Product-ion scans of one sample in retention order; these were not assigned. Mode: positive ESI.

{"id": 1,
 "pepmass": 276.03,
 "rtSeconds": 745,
 "mz_values": [121.064, 197.018, 199.188, 214.167, 215.164, 216.145, 232.227, 234.863, 246.270, 251.821, 257.150, 258.108, 259.041, 266.851],
 "intensity_values": [10, 5, 5, 4, 26, 22, 5, 100, 7, 5, 10, 24, 6, 4]}

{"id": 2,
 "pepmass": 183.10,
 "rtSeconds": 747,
 "mz_values": [122.956, 126.910, 141.844, 154.927, 165.006],
 "intensity_values": [6, 18, 8, 100, 40]}

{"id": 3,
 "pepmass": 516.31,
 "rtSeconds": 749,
 "mz_values": [177.057, 198.983, 220.917, 243.034, 265.153, 287.009, 311.117, 327.176, 471.911, 480.085, 481.184, 485.318, 494.138, 499.170],
 "intensity_values": [52, 30, 100, 20, 30, 8, 8, 8, 12, 8, 10, 9, 27, 8]}

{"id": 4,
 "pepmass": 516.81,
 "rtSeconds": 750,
 "mz_values": [154.949, 177.187, 199.046, 221.113, 243.136, 264.924, 287.004, 352.860, 371.035, 472.128, 472.843, 494.128, 497.963, 499.217],
 "intensity_values": [15, 20, 63, 100, 37, 25, 13, 14, 9, 10, 19, 22, 7, 8]}

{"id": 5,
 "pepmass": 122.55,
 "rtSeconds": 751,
 "mz_values": [66.917, 85.998, 94.022, 94.919, 101.981, 104.040, 104.983, 105.956, 107.988],
 "intensity_values": [5, 18, 100, 48, 38, 18, 44, 29, 34]}

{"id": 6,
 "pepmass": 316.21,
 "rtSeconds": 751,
 "mz_values": [112.863, 130.984, 170.950, 190.989, 210.932, 227.195, 245.167, 253.051, 260.167, 263.117, 271.255, 280.805, 288.311, 289.239],
 "intensity_values": [16, 33, 47, 15, 35, 12, 64, 100, 20, 82, 17, 97, 8, 11]}

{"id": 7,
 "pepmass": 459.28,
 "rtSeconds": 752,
 "mz_values": [233.130, 304.136, 328.073, 423.056, 441.238],
 "intensity_values": [13, 7, 60, 15, 100]}

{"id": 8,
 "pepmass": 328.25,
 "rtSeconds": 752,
 "mz_values": [131.081, 262.285, 275.168, 282.192, 292.134, 292.983, 310.184],
 "intensity_values": [6, 6, 8, 4, 29, 5, 100]}

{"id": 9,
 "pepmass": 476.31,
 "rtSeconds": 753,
 "mz_values": [291.226, 309.158, 369.187, 378.412, 394.184, 410.975, 416.876, 440.831, 441.355, 457.506, 458.182, 459.213, 467.767, 468.810],
 "intensity_values": [23, 35, 22, 23, 26, 24, 22, 27, 58, 32, 94, 78, 100, 22]}

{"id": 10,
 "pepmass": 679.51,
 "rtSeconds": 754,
 "mz_values": [209.088, 227.926, 317.352, 325.393, 326.279, 336.040, 435.391, 452.442, 453.315, 562.444, 625.746, 643.262, 661.378],
 "intensity_values": [6, 3, 4, 3, 4, 5, 33, 9, 8, 16, 5, 14, 100]}

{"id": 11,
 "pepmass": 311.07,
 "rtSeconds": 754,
 "mz_values": [185.143, 248.055, 262.097, 263.060, 274.997, 284.069, 293.164],
 "intensity_values": [4, 6, 100, 17, 11, 4, 10]}

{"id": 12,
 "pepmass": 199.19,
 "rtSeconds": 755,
 "mz_values": [71.894, 80.880, 82.047, 82.896, 96.086, 97.072, 98.001, 108.019, 111.015, 113.965, 148.960, 157.073, 157.879, 180.956],
 "intensity_values": [9, 7, 7, 12, 4, 6, 10, 5, 7, 5, 5, 5, 100, 31]}

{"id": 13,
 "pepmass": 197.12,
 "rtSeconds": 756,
 "mz_values": [106.976, 109.053, 110.960, 132.984, 134.986, 150.928, 152.994, 155.029, 161.022, 179.018],
 "intensity_values": [5, 3, 7, 5, 62, 3, 3, 40, 17, 100]}

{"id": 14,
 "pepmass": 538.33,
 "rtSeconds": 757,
 "mz_values": [177.023, 199.055, 221.044, 242.930, 265.142, 308.988, 396.827, 462.804, 493.208, 494.095, 502.701, 516.380, 519.551, 520.312],
 "intensity_values": [54, 62, 100, 41, 23, 13, 15, 9, 12, 29, 8, 9, 12, 21]}

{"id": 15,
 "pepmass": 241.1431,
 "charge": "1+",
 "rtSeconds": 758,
 "mz_values": [92.947, 120.966, 139.025, 148.972, 166.945, 185.003, 223.034],
 "intensity_values": [7, 40, 26, 12, 100, 3, 5]}

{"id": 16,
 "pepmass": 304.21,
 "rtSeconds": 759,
 "mz_values": [241.069, 262.889, 269.161, 272.163, 286.132, 295.312],
 "intensity_values": [100, 21, 14, 3, 8, 4]}

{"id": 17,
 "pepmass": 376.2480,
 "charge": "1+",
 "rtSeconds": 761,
 "mz_values": [129.072, 145.023, 156.982, 169.052, 171.142, 185.076, 197.034, 207.121, 263.141, 281.255, 298.271, 299.254, 316.272, 358.372],
 "intensity_values": [99, 80, 89, 55, 75, 80, 51, 52, 100, 72, 48, 71, 70, 67]}

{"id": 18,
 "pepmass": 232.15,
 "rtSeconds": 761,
 "mz_values": [88.905, 106.953, 170.039, 187.070, 211.003],
 "intensity_values": [15, 100, 46, 8, 5]}

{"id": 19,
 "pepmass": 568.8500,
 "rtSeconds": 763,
 "mz_values": [221.153, 243.129, 264.977, 308.822, 327.238, 515.588, 524.694, 533.133, 539.374, 546.588, 550.425, 551.335, 560.098, 560.794],
 "intensity_values": [94, 54, 47, 40, 30, 35, 40, 39, 36, 75, 70, 39, 100, 27]}

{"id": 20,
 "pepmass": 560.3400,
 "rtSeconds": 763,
 "mz_values": [177.052, 220.996, 243.038, 265.018, 309.106, 377.387, 384.231, 449.181, 463.203, 516.139, 516.890, 524.570, 542.886, 548.437],
 "intensity_values": [43, 100, 49, 65, 38, 19, 17, 38, 22, 45, 41, 19, 18, 22]}

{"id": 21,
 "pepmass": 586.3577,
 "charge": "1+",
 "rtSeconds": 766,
 "mz_values": [344.954, 429.795, 447.106, 470.270, 471.477, 550.200, 557.174, 568.245, 569.311],
 "intensity_values": [6, 4, 3, 30, 4, 11, 3, 100, 16]}

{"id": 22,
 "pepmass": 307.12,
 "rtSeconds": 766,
 "mz_values": [90.968, 182.986, 183.984, 185.025, 186.016, 197.029, 262.076, 263.074, 271.271, 275.074, 277.066, 278.060, 289.087, 290.040],
 "intensity_values": [3, 36, 4, 100, 8, 6, 17, 17, 4, 11, 93, 13, 40, 10]}

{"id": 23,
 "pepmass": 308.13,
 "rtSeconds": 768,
 "mz_values": [183.014, 184.016, 184.977, 186.033, 197.003, 262.072, 263.090, 264.232, 274.998, 276.087, 277.066, 278.041, 279.168, 290.290],
 "intensity_values": [25, 9, 100, 23, 5, 12, 15, 4, 9, 4, 75, 38, 3, 5]}

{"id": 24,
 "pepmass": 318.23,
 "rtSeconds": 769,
 "mz_values": [170.937, 193.133, 210.863, 212.916, 247.140, 255.254, 265.022, 273.093, 282.982, 300.076, 307.246],
 "intensity_values": [19, 8, 100, 7, 25, 5, 61, 5, 81, 18, 6]}

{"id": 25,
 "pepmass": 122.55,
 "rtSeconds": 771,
 "mz_values": [68.969, 75.917, 80.978, 81.877, 94.967, 104.016, 105.049, 105.917, 107.987],
 "intensity_values": [16, 5, 39, 10, 100, 77, 26, 6, 27]}

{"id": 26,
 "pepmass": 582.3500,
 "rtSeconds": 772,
 "mz_values": [177.062, 199.161, 221.036, 243.080, 484.288, 485.333, 492.397, 500.929, 538.205, 546.674, 560.245, 564.061, 572.683, 573.892],
 "intensity_values": [53, 43, 100, 89, 20, 55, 28, 19, 23, 20, 42, 94, 38, 25]}

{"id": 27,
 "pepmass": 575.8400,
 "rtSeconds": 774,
 "mz_values": [199.090, 228.041, 305.861, 309.187, 367.037, 447.318, 524.896, 538.646, 546.616, 547.344, 552.763, 553.796, 557.043, 558.517],
 "intensity_values": [28, 24, 34, 33, 21, 50, 21, 23, 26, 43, 58, 27, 100, 23]}

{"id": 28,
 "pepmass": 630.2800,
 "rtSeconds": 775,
 "mz_values": [249.810, 353.181, 496.175, 516.960, 523.325, 524.381, 540.066, 558.994, 575.043, 576.392, 584.443, 600.213, 612.332, 620.632],
 "intensity_values": [36, 30, 33, 29, 23, 35, 55, 34, 56, 42, 50, 27, 100, 36]}

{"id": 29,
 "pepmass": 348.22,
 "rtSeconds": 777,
 "mz_values": [169.006, 183.023, 185.036, 186.999, 199.181, 203.013, 205.060, 209.082, 227.084, 245.143, 295.236, 313.223, 330.124, 330.900],
 "intensity_values": [19, 31, 30, 31, 20, 20, 58, 30, 44, 74, 15, 46, 100, 17]}

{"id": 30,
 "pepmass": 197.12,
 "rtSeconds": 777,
 "mz_values": [107.053, 134.997, 161.038, 179.078],
 "intensity_values": [3, 51, 13, 100]}

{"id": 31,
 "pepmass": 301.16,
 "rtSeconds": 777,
 "mz_values": [131.012, 227.062, 249.764, 259.713, 265.073, 282.996],
 "intensity_values": [4, 14, 4, 3, 65, 100]}

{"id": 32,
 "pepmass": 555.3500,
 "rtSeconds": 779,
 "mz_values": [251.749, 265.240, 426.108, 437.117, 449.007, 492.521, 498.835, 503.234, 524.975, 537.160, 538.108, 539.001, 546.737, 547.397],
 "intensity_values": [10, 3, 7, 5, 3, 7, 5, 4, 5, 7, 17, 6, 100, 9]}

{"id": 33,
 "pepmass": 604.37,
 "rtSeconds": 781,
 "mz_values": [177.040, 221.083, 242.981, 265.065, 326.039, 439.232, 452.741, 472.855, 485.257, 507.406, 529.291, 560.327, 586.206, 586.992],
 "intensity_values": [19, 89, 38, 33, 21, 46, 28, 18, 20, 28, 27, 30, 100, 28]}

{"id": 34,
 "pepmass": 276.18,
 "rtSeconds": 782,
 "mz_values": [214.221, 216.021, 234.912, 241.046, 258.997],
 "intensity_values": [3, 5, 38, 57, 100]}

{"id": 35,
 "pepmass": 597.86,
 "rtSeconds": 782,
 "mz_values": [221.265, 319.397, 326.168, 341.218, 367.059, 375.208, 443.497, 492.943, 514.804, 548.414, 565.814, 575.203, 579.191, 580.121],
 "intensity_values": [24, 25, 50, 23, 46, 30, 41, 54, 24, 23, 49, 40, 100, 27]}

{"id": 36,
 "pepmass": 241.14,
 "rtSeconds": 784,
 "mz_values": [92.921, 120.979, 138.988, 149.114, 166.986, 191.200, 195.157, 205.062, 220.225, 223.092, 228.911],
 "intensity_values": [4, 37, 24, 19, 100, 3, 4, 6, 11, 20, 4]}

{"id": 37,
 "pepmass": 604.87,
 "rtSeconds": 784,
 "mz_values": [176.934, 221.019, 227.211, 243.069, 265.081, 286.907, 309.360, 397.093, 498.991, 572.055, 573.151, 582.745, 586.004, 595.555],
 "intensity_values": [25, 100, 31, 81, 42, 21, 33, 27, 25, 39, 51, 31, 46, 28]}

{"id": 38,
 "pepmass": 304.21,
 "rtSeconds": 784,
 "mz_values": [186.184, 186.894, 217.818, 239.965, 241.034, 243.093, 258.143, 259.055, 262.926, 269.119, 280.817, 286.008, 287.219, 295.785],
 "intensity_values": [9, 11, 29, 10, 100, 9, 11, 15, 39, 40, 49, 60, 14, 15]}

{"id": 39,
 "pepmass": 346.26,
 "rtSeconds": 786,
 "mz_values": [140.127, 154.199, 158.063, 172.059, 251.214, 268.181, 268.989, 283.112, 286.180, 293.085, 305.054, 311.087, 328.267, 329.134],
 "intensity_values": [4, 4, 50, 45, 10, 100, 3, 5, 38, 3, 4, 4, 96, 8]}

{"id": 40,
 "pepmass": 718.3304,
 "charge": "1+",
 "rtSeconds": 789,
 "mz_values": [267.235, 306.255, 347.264, 364.937, 472.001, 503.412, 512.426, 553.068, 587.216, 632.750, 656.213, 683.194, 688.489, 700.142],
 "intensity_values": [21, 25, 61, 28, 14, 14, 12, 16, 6, 19, 8, 100, 16, 18]}

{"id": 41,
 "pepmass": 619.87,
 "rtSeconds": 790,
 "mz_values": [223.217, 263.784, 272.908, 280.954, 385.374, 402.272, 447.871, 561.137, 576.829, 583.755, 587.934, 598.279, 601.246, 602.164],
 "intensity_values": [24, 47, 40, 52, 31, 20, 33, 29, 35, 35, 19, 44, 63, 100]}

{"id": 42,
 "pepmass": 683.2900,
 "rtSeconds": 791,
 "mz_values": [236.926, 322.999, 351.033, 365.359, 509.078, 521.199, 587.728, 591.052, 618.390, 646.680, 647.349, 665.157, 666.102, 671.774],
 "intensity_values": [12, 5, 11, 24, 6, 8, 13, 100, 8, 23, 20, 13, 6, 14]}

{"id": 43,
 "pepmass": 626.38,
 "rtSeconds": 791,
 "mz_values": [189.904, 220.887, 234.092, 264.783, 295.837, 309.248, 431.112, 454.472, 485.384, 507.034, 560.173, 580.198, 591.076, 605.084],
 "intensity_values": [20, 100, 37, 59, 23, 46, 20, 35, 21, 43, 22, 29, 34, 27]}

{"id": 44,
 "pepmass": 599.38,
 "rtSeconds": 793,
 "mz_values": [265.126, 317.822, 427.373, 480.773, 494.211, 516.165, 546.701, 559.894, 561.255, 562.966, 576.403, 582.336, 590.086, 590.756],
 "intensity_values": [25, 26, 25, 14, 13, 35, 15, 14, 15, 23, 14, 100, 14, 66]}

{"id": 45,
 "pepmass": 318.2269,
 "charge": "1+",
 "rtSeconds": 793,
 "mz_values": [134.904, 141.169, 153.081, 164.043, 170.940, 210.881, 247.018, 265.152, 282.218, 282.924, 296.334, 300.306, 301.101, 309.740],
 "intensity_values": [4, 4, 16, 6, 71, 100, 30, 72, 13, 56, 6, 17, 12, 4]}

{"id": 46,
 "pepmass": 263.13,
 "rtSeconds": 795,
 "mz_values": [106.909, 130.988, 134.895, 136.989, 157.080, 165.018, 185.021, 189.033, 198.990, 201.066, 217.109, 227.039, 235.070, 245.077],
 "intensity_values": [24, 23, 41, 17, 12, 16, 33, 12, 43, 11, 55, 42, 30, 100]}

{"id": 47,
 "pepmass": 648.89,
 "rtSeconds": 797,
 "mz_values": [199.049, 221.027, 327.015, 353.201, 357.956, 397.127, 439.395, 469.471, 532.902, 594.835, 613.199, 617.489, 630.211, 631.170],
 "intensity_values": [98, 38, 43, 21, 33, 23, 17, 26, 18, 31, 26, 21, 28, 100]}

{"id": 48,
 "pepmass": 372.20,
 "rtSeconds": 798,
 "mz_values": [225.012, 259.116, 266.972, 287.250, 337.096, 353.226, 355.150],
 "intensity_values": [77, 8, 100, 4, 5, 6, 4]}

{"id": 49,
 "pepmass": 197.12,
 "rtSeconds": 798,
 "mz_values": [135.053, 151.106, 155.921, 160.969, 176.189, 178.977],
 "intensity_values": [57, 3, 4, 14, 5, 100]}

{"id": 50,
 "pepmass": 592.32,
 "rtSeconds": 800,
 "mz_values": [184.045, 274.225, 336.241, 360.015, 458.339, 476.220, 493.261, 538.257, 546.130, 555.797, 556.352, 574.108, 574.840, 580.092],
 "intensity_values": [34, 21, 8, 12, 6, 32, 10, 11, 11, 8, 40, 100, 10, 8]}

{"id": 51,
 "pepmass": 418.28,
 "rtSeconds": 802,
 "mz_values": [269.228, 305.366, 323.159, 329.782, 336.900, 347.186, 357.279, 364.936, 375.107, 383.138, 400.121, 400.922, 409.055, 412.030],
 "intensity_values": [18, 30, 40, 23, 24, 21, 22, 60, 21, 72, 79, 100, 17, 29]}

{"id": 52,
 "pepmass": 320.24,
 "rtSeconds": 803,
 "mz_values": [155.066, 172.871, 183.107, 212.958, 249.219, 267.186, 274.165, 284.031, 284.893, 291.776, 301.669, 302.231, 311.069, 313.703],
 "intensity_values": [13, 100, 3, 43, 7, 34, 4, 9, 39, 6, 11, 9, 4, 4]}

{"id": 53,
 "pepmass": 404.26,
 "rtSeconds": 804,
 "mz_values": [198.980, 284.316, 302.042, 312.191, 337.159, 365.824, 367.436, 368.968, 376.119, 379.095, 385.393, 386.190, 386.920, 395.895],
 "intensity_values": [8, 9, 7, 12, 12, 7, 10, 46, 12, 8, 15, 100, 15, 10]}

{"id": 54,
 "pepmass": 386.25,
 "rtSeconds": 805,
 "mz_values": [199.104, 221.016, 290.903, 294.998, 305.363, 323.224, 327.329, 336.981, 340.230, 341.053, 350.923, 359.425, 368.136, 369.198],
 "intensity_values": [18, 18, 48, 30, 21, 70, 24, 28, 32, 28, 52, 19, 83, 100]}

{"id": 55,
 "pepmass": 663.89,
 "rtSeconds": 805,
 "mz_values": [339.111, 357.077, 450.900, 494.181, 523.342, 526.013, 607.576, 609.240, 612.982, 619.353, 626.836, 634.238, 645.138, 646.619],
 "intensity_values": [30, 100, 21, 23, 17, 14, 28, 20, 36, 67, 32, 35, 87, 36]}

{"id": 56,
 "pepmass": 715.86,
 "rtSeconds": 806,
 "mz_values": [217.146, 295.363, 418.986, 429.282, 453.143, 515.321, 551.031, 587.604, 601.535, 606.144, 670.502, 678.114, 683.193, 697.733],
 "intensity_values": [64, 20, 52, 67, 100, 53, 46, 63, 50, 45, 35, 38, 19, 45]}

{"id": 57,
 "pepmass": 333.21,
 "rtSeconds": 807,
 "mz_values": [176.987, 186.948, 194.965, 231.118, 235.292, 251.086, 259.088, 269.165, 273.226, 279.196, 287.153, 297.180, 305.066, 315.090],
 "intensity_values": [5, 5, 5, 7, 5, 5, 5, 7, 5, 15, 12, 57, 7, 100]}

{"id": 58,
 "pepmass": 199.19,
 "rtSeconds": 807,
 "mz_values": [68.970, 83.037, 84.064, 97.069, 97.966, 100.053, 111.062, 153.105, 157.909, 163.012, 164.013, 170.970, 178.003, 181.064],
 "intensity_values": [6, 6, 7, 9, 6, 7, 11, 7, 100, 7, 13, 10, 7, 49]}

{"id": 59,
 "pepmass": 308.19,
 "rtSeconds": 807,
 "mz_values": [167.183, 178.966, 181.115, 227.153, 245.015, 261.873, 262.949, 264.300, 266.949, 271.697, 289.207, 290.079, 290.937],
 "intensity_values": [3, 4, 4, 4, 20, 10, 100, 5, 5, 3, 5, 25, 10]}

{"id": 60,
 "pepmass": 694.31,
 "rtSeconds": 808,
 "mz_values": [239.057, 246.255, 281.216, 299.078, 316.234, 358.242, 376.175, 485.065, 583.780, 584.309, 662.443, 676.026],
 "intensity_values": [3, 3, 5, 5, 100, 8, 70, 4, 7, 24, 4, 6]}

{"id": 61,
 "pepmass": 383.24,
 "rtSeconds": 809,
 "mz_values": [197.154, 209.032, 213.099, 227.167, 237.089, 249.003, 255.232, 266.995, 273.186, 284.019, 291.208, 307.177, 347.197, 365.106],
 "intensity_values": [9, 13, 12, 12, 27, 8, 28, 29, 21, 10, 9, 49, 89, 100]}

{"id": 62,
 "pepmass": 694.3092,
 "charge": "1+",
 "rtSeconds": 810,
 "mz_values": [214.273, 236.163, 316.246, 317.230, 372.258, 376.207, 377.290, 508.297, 584.425, 585.347, 603.011, 603.555, 677.254, 686.404],
 "intensity_values": [8, 12, 80, 100, 7, 43, 69, 7, 17, 16, 21, 7, 29, 9]}

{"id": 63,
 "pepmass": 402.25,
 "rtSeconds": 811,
 "mz_values": [153.035, 200.991, 219.117, 259.099, 272.134, 276.297, 313.285, 315.801, 330.246, 331.370, 349.068, 366.121, 384.219, 393.244],
 "intensity_values": [33, 34, 38, 33, 67, 44, 70, 44, 38, 59, 65, 46, 68, 100]}

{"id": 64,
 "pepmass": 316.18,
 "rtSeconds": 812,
 "mz_values": [104.110, 136.040, 191.015, 220.844, 239.080, 242.913, 260.158, 262.963, 266.173, 268.137, 271.141, 298.092, 298.899, 307.198],
 "intensity_values": [15, 7, 5, 6, 42, 6, 5, 10, 4, 5, 9, 39, 100, 18]}

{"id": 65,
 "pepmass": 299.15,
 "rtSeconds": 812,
 "mz_values": [168.997, 183.051, 197.011, 235.116, 239.063, 240.211, 249.011, 257.105, 258.313, 261.068, 263.181, 281.212, 282.118, 289.928],
 "intensity_values": [6, 6, 4, 9, 100, 5, 4, 3, 3, 4, 25, 67, 3, 4]}

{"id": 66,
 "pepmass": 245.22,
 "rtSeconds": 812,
 "mz_values": [111.022, 149.098, 171.121, 183.123, 185.051, 187.169, 189.066, 199.141, 200.127, 209.007, 217.109, 224.242, 224.798, 226.991],
 "intensity_values": [5, 5, 6, 9, 14, 17, 8, 11, 100, 15, 5, 8, 8, 57]}

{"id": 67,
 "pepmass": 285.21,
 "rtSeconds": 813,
 "mz_values": [118.905, 190.932, 197.207, 199.119, 225.276, 232.128, 235.110, 239.116, 243.145, 243.907, 249.044, 263.054, 267.060, 276.154],
 "intensity_values": [3, 3, 4, 4, 6, 4, 4, 6, 7, 5, 4, 5, 100, 6]}

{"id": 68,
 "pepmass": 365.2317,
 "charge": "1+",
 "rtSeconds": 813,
 "mz_values": [146.879, 171.068, 173.055, 175.051, 203.080, 213.078, 227.158, 237.134, 245.239, 255.165, 273.154, 291.225, 329.189, 347.193],
 "intensity_values": [5, 7, 5, 10, 6, 9, 9, 8, 5, 26, 33, 11, 11, 100]}

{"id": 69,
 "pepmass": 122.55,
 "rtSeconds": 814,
 "mz_values": [78.959, 79.970, 81.066, 86.000, 90.003, 94.064, 94.956, 100.966, 102.054, 104.945, 108.059],
 "intensity_values": [33, 29, 46, 10, 46, 100, 79, 72, 88, 29, 14]}

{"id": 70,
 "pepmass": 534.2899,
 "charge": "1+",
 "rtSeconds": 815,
 "mz_values": [227.127, 229.992, 319.299, 357.089, 375.226, 389.212, 394.961, 481.212, 498.494, 499.177, 516.028, 521.941, 524.751, 525.401],
 "intensity_values": [29, 11, 23, 16, 12, 26, 11, 100, 15, 46, 54, 16, 17, 68]}

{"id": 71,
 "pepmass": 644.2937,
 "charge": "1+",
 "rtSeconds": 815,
 "mz_values": [229.747, 294.809, 397.327, 518.510, 559.271, 573.545, 591.069, 604.769, 608.470, 612.741, 626.014, 626.538, 634.703, 635.382],
 "intensity_values": [59, 25, 33, 27, 70, 20, 49, 36, 30, 20, 20, 33, 100, 45]}

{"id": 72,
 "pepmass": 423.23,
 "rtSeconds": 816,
 "mz_values": [239.174, 277.113, 279.169, 293.307, 307.155, 325.229, 349.275, 350.341, 353.206, 354.355, 365.267, 376.987, 387.227, 405.143],
 "intensity_values": [21, 9, 9, 7, 10, 71, 62, 7, 100, 8, 9, 6, 21, 45]}

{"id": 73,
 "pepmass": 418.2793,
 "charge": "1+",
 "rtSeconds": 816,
 "mz_values": [220.155, 267.075, 319.195, 331.169, 359.287, 366.043, 373.148, 378.112, 383.028, 383.916, 387.215, 401.084, 402.160, 410.167],
 "intensity_values": [42, 67, 36, 20, 32, 58, 82, 37, 62, 66, 42, 100, 66, 67]}

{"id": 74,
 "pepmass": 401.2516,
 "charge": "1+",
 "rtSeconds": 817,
 "mz_values": [132.034, 266.060, 295.003, 315.205, 321.171, 329.027, 332.358, 360.152, 365.099, 369.021, 383.132, 385.224, 389.265, 392.748],
 "intensity_values": [16, 17, 21, 100, 24, 44, 37, 22, 100, 51, 83, 46, 63, 21]}

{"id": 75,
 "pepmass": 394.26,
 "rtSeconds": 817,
 "mz_values": [212.210, 226.897, 236.137, 281.119, 299.142, 316.301, 316.989, 334.235, 340.185, 352.340, 358.283, 376.192],
 "intensity_values": [10, 4, 10, 4, 19, 24, 7, 34, 3, 8, 13, 100]}

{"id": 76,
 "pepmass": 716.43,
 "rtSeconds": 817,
 "mz_values": [356.250, 386.202, 564.093, 594.171, 606.368, 623.000, 662.083, 662.985, 670.636, 680.330, 685.970, 695.627, 698.196, 699.328],
 "intensity_values": [3, 10, 18, 37, 16, 5, 4, 23, 12, 43, 7, 100, 8, 16]}

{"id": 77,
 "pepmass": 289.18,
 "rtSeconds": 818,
 "mz_values": [145.017, 159.052, 171.014, 173.095, 187.108, 189.228, 205.076, 211.107, 213.161, 215.217, 229.117, 233.106, 247.121, 271.095],
 "intensity_values": [6, 9, 6, 7, 13, 5, 7, 25, 10, 15, 77, 74, 13, 100]}

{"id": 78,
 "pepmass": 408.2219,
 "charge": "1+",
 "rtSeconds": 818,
 "mz_values": [154.817, 240.824, 259.000, 276.930, 345.049, 362.954, 373.054, 390.401],
 "intensity_values": [5, 5, 43, 96, 37, 100, 5, 7]}

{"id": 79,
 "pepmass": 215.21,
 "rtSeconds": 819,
 "mz_values": [80.916, 109.093, 120.965, 163.170, 173.038, 173.865, 183.206, 187.168, 194.063, 194.908, 197.074, 197.828, 203.087, 206.045],
 "intensity_values": [13, 10, 14, 12, 34, 35, 10, 20, 11, 18, 100, 61, 20, 35]}

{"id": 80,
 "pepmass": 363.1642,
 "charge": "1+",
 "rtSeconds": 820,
 "mz_values": [154.832, 190.974, 240.838, 258.992, 276.928, 290.335, 291.203, 327.214, 344.956],
 "intensity_values": [3, 6, 3, 54, 100, 3, 21, 6, 59]}

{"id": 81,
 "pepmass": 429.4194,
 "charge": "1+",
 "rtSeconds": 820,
 "mz_values": [140.037, 140.987, 290.253, 291.210],
 "intensity_values": [77, 11, 100, 32]}

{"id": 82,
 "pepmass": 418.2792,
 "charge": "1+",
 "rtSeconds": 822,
 "mz_values": [226.936, 266.818, 294.014, 307.097, 331.058, 347.202, 365.061, 382.319, 383.013, 399.358, 400.203, 400.912, 409.327],
 "intensity_values": [4, 10, 6, 22, 3, 37, 100, 10, 23, 4, 35, 23, 6]}

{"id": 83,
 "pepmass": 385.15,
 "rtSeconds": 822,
 "mz_values": [195.055, 213.028, 281.032, 299.080, 367.078],
 "intensity_values": [19, 60, 72, 100, 10]}

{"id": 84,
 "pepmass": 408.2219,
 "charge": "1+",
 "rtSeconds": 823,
 "mz_values": [155.921, 191.106, 258.998, 259.914, 277.021, 277.862, 345.207, 346.062, 362.974, 364.012, 366.402, 373.184, 374.098, 391.225],
 "intensity_values": [6, 8, 51, 56, 48, 74, 13, 30, 73, 100, 4, 4, 5, 17]}

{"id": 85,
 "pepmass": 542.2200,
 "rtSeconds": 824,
 "mz_values": [216.981, 271.063, 274.086, 292.125, 301.953, 320.088, 359.024, 377.146, 395.081, 413.132, 467.109, 524.123],
 "intensity_values": [4, 7, 19, 21, 3, 4, 4, 13, 100, 5, 19, 5]}

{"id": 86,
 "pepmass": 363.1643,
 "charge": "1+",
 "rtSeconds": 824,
 "mz_values": [192.849, 239.137, 259.092, 260.048, 275.323, 276.921, 277.912, 292.356, 298.076, 319.224, 328.301, 345.028, 346.057, 346.868],
 "intensity_values": [7, 5, 19, 31, 8, 39, 80, 9, 4, 9, 9, 28, 100, 14]}

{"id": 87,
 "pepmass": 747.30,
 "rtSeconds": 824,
 "mz_values": [317.011, 376.313, 417.434, 437.109, 549.169, 605.905, 612.864, 619.502, 651.036, 661.748, 688.870, 700.231, 701.359, 729.132],
 "intensity_values": [46, 64, 63, 20, 90, 38, 25, 82, 100, 44, 37, 97, 27, 31]}

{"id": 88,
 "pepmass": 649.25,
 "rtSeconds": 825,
 "mz_values": [331.097, 340.845, 358.986, 389.323, 393.947, 428.993, 459.135, 461.318, 539.348, 557.056, 569.220, 627.208, 630.268, 631.384],
 "intensity_values": [100, 33, 7, 9, 6, 6, 7, 6, 41, 44, 6, 10, 10, 17]}

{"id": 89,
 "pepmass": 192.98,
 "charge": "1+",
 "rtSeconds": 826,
 "mz_values": [118.970, 120.032, 151.862, 164.045, 165.092, 171.818, 175.116],
 "intensity_values": [5, 4, 100, 10, 5, 3, 7]}

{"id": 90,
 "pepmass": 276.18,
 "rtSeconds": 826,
 "mz_values": [120.897, 174.055, 190.773, 196.146, 214.998, 216.131, 221.961, 230.061, 230.838, 232.011, 234.917, 241.116, 257.970, 267.162],
 "intensity_values": [6, 7, 9, 6, 17, 45, 14, 8, 20, 10, 100, 10, 89, 12]}

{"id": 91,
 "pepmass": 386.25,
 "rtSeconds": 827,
 "mz_values": [214.050, 297.103, 305.198, 310.165, 322.921, 326.183, 326.961, 333.101, 337.010, 340.783, 350.138, 350.944, 368.002, 369.174],
 "intensity_values": [10, 13, 32, 12, 30, 16, 9, 49, 12, 50, 18, 20, 100, 70]}

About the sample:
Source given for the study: sea water
Mass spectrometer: TSQ Vantage (Thermo Scientific)
Method: reverse phase LC, TSQ Vantage SRM, ESI
Material: surface seawater
Setting: coastal bay, surface water
Project: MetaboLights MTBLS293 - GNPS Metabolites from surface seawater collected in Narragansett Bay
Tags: sea water
